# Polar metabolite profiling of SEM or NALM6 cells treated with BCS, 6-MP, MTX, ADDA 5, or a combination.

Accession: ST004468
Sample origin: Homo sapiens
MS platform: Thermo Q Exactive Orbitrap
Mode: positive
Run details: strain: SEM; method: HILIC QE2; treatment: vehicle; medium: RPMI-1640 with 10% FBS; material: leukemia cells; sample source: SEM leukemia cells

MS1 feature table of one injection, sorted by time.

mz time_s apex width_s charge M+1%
167.093 400 6.6e5 6 - -
110.071 400 5.1e5 6 - -
206.103 400 1.2e5 10 - -
81.045 401 1.6e6 7 - -
101.071 401 1.0e6 6 - -
123.079 401 9.7e5 7 - -
99.055 401 8.4e5 4 - -
114.066 401 3.0e5 4 - -
380.090 404 1.6e6 18 1 19
225.087 404 1.1e6 25 - -
152.057 404 1.0e6 16 - -
146.045 404 9.3e5 12 - -
215.066 404 6.7e5 13 - -
385.069 404 5.2e5 34 - -
203.139 404 5.1e5 13 - -
178.123 404 4.9e5 24 - -
218.066 404 4.7e5 12 - -
561.074 404 4.4e5 27 1 28
202.119 404 4.2e5 21 - -
239.139 404 3.8e5 34 - -
197.056 404 3.3e5 29 - -
128.034 404 3.1e5 18 - -
124.063 404 3.0e5 12 - -
434.935 404 2.8e5 28 - -
188.055 404 2.5e5 13 - -
493.120 404 2.5e5 27 - -
365.090 404 2.2e5 13 - -
591.085 404 2.1e5 32 - -
663.452 404 2.0e5 29 - -
201.051 404 1.9e5 18 - -
166.071 404 1.9e5 40 - -
345.086 404 1.7e5 13 - -
482.122 404 1.6e5 19 - -
246.097 404 1.4e5 68 - -
335.106 404 1.4e5 46 - -
467.090 404 1.3e5 28 - -
680.478 404 1.3e5 35 - -
227.183 404 1.3e5 28 - -
852.887 404 1.3e5 25 - -
180.050 406 1.6e5 13 - -
437.080 406 1.6e5 31 - -
522.081 406 1.4e5 15 - -
209.077 406 1.3e5 38 - -
836.913 407 5.7e5 24 1 38
630.048 407 1.4e5 35 - -
129.102 409 7.7e5 15 - -
252.047 409 1.9e5 21 - -
287.123 409 1.4e5 19 - -
198.185 409 1.4e5 32 - -
276.195 410 7.6e5 32 - -
278.086 410 6.5e5 24 1 13
410.101 410 5.6e5 16 1 24
260.076 410 5.1e5 21 - -
182.045 410 4.9e5 21 - -
232.043 410 3.2e5 15 - -
804.942 410 2.2e5 31 - -
276.107 410 1.6e5 15 - -
127.039 410 1.5e5 15 - -
170.045 410 1.5e5 25 - -
246.108 410 1.4e5 16 - -
300.068 412 9.3e5 18 1 12
134.081 412 4.1e5 13 - -
150.076 412 1.5e5 19 - -
124.024 412 1.4e5 31 - -
81.045 415 1.1e6 4 - -
140.082 415 1.0e6 7 - -
163.098 415 8.0e5 4 - -
125.084 415 5.7e5 9 - -
99.055 415 5.4e5 6 - -
179.093 415 4.7e5 12 - -
167.093 415 2.8e5 7 - -
196.119 415 2.4e5 4 - -
112.051 415 2.3e5 4 - -
178.109 415 2.3e5 9 - -
166.109 415 1.9e5 4 - -
156.077 415 1.8e5 10 - -
122.072 415 1.3e5 13 - -
100.112 419 9.4e5 22 - -
397.144 420 1.5e6 16 1 14
122.084 420 9.6e5 6 - -
381.149 420 1.4e5 16 - -
393.085 423 1.3e5 12 - -
349.140 423 1.3e5 6 - -
77.091 425 1.4e6 22 - -
440.942 425 4.9e5 30 - -
72.081 425 4.7e5 19 - -
120.061 425 3.6e5 23 - -
132.095 425 2.9e5 15 - -
113.107 425 2.8e5 15 - -
367.134 425 2.7e5 15 - -
120.069 425 2.5e5 16 - -
320.077 425 2.0e5 16 - -
224.039 425 1.8e5 9 - -
334.112 425 1.7e5 13 - -
413.140 425 1.6e5 12 - -
120.071 425 1.6e5 12 - -
288.202 425 1.4e5 13 - -
168.077 425 1.3e5 13 - -
399.250 425 1.3e5 49 - -
337.104 425 1.2e5 10 - -
103.039 426 1.2e6 23 - -
244.079 426 6.4e5 13 - -
85.028 426 4.0e5 47 - -
247.109 426 2.4e5 10 - -
196.027 426 1.9e5 10 - -
270.058 426 1.5e5 7 - -
194.118 426 1.4e5 49 - -
123.097 426 1.3e5 19 - -
166.097 428 4.9e5 15 - -
161.092 428 4.7e5 31 - -
206.077 428 2.3e5 18 - -
393.150 428 2.3e5 10 - -
408.971 428 2.2e5 12 - -
310.111 428 1.6e5 15 - -
200.103 428 1.5e5 50 - -
140.002 428 1.3e5 18 - -
165.051 429 1.3e6 18 - -
146.165 429 2.6e5 13 - -
205.191 429 2.4e5 16 - -
181.028 429 2.2e5 22 - -
167.048 429 2.2e5 16 - -
363.139 429 1.5e5 12 - -
230.186 431 1.5e6 9 1 13
295.053 431 1.0e6 10 - -
327.081 431 2.9e5 25 - -
383.101 431 2.2e5 15 - -
267.097 431 2.1e5 15 - -
309.069 431 2.0e5 15 - -
205.118 432 2.3e5 7 - -
124.024 432 2.3e5 15 - -
377.166 432 1.8e5 82 - -
481.138 432 1.6e5 19 - -
436.143 432 1.2e5 13 - -
201.087 434 9.9e5 43 - -
195.076 434 9.6e5 15 - -
347.108 434 9.6e5 15 - -
227.066 434 9.5e5 16 - -
297.069 434 9.0e5 15 - -
361.123 434 7.5e5 15 - -
242.113 434 6.5e5 16 - -
317.097 434 5.6e5 16 - -
286.103 434 5.3e5 15 - -
409.085 434 5.2e5 12 - -
160.133 434 5.2e5 15 - -
417.113 434 5.1e5 13 - -
310.066 434 4.8e5 13 - -
319.113 434 4.5e5 21 - -
261.144 434 4.4e5 12 - -
241.154 434 4.3e5 22 - -
298.053 434 4.2e5 13 - -
350.059 434 4.2e5 10 - -
297.107 434 3.9e5 12 - -
386.118 434 3.8e5 15 - -
772.066 434 3.7e5 13 - -
453.078 434 3.4e5 13 - -
278.075 434 3.2e5 19 - -
590.100 434 2.8e5 25 - -
468.124 434 2.8e5 6 - -
328.113 434 2.6e5 16 - -
255.061 434 2.6e5 12 - -
521.097 434 2.6e5 15 - -
227.102 434 2.5e5 19 - -
121.063 434 2.5e5 22 - -
315.118 434 2.3e5 20 - -
268.092 434 2.3e5 16 - -
272.087 434 2.3e5 16 - -
228.098 434 2.2e5 22 - -
504.070 434 2.1e5 9 - -
303.118 434 2.1e5 35 - -
424.080 434 2.1e5 15 - -
317.086 434 2.0e5 18 - -
437.079 434 1.9e5 18 - -
366.075 434 1.9e5 81 - -
258.108 434 1.8e5 13 - -
447.136 434 1.8e5 10 - -
398.118 434 1.8e5 16 - -
158.092 434 1.7e5 16 - -
157.097 434 1.6e5 23 - -
323.087 434 1.6e5 7 - -
356.108 434 1.6e5 16 - -
272.124 434 1.6e5 13 - -
168.069 434 1.3e5 13 - -
121.081 435 9.3e5 21 - -
296.087 435 3.4e5 13 - -
476.036 435 3.0e5 12 - -
311.108 435 2.9e5 10 - -
128.053 435 2.1e5 10 - -
404.129 435 2.0e5 12 - -
401.082 435 1.9e5 12 - -
327.118 435 1.7e5 25 - -
194.085 435 1.5e5 19 - -
81.045 437 9.0e5 9 - -
118.075 438 5.8e5 18 - -
308.097 438 4.6e5 16 - -
431.093 438 4.3e5 48 - -
403.080 438 3.7e5 12 - -
391.134 438 3.5e5 12 - -
299.086 438 3.5e5 25 - -
143.045 438 3.5e5 15 - -
116.076 438 3.4e5 23 - -
